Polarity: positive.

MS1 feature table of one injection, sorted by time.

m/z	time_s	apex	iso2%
113.961	90	4.6e1	-
524.056	90	3.9e1	-
188.977	90	2.9e1	-
161.968	90	2.5e1	-
146.958	90	2.5e1	-
385.838	90	2.3e1	-
149.024	90	2.7e1	-
687.992	92	8.2e1	-
378.977	92	3.9e1	-
364.960	92	3.5e1	-
145.048	93	4.9e1	-
279.025	93	3.5e1	-
247.040	93	3.5e1	-
384.838	93	2.6e1	-
700.018	93	6.8e1	-
184.019	93	6.1e1	-
682.994	93	5.2e1	-
443.986	93	5.2e1	-
257.985	93	4.2e1	-
746.915	93	3.0e1	-
189.040	93	3.0e1	-
127.038	93	2.7e1	-
294.980	94	8.0e1	-
253.961	94	7.9e1	-
966.974	94	6.8e1	-
263.011	94	6.3e1	-
932.012	94	6.2e1	-
730.038	94	5.1e1	-
702.000	94	4.5e1	-
973.973	94	4.1e1	-
744.938	94	3.8e1	-
453.018	94	3.8e1	-
340.091	94	3.3e1	-
725.936	94	3.0e1	-
538.882	94	2.5e1	-
953.008	94	8.1e1	-
467.968	94	6.6e1	-
454.841	94	5.0e1	-
1423.980	94	4.9e1	92
974.974	94	4.8e1	-
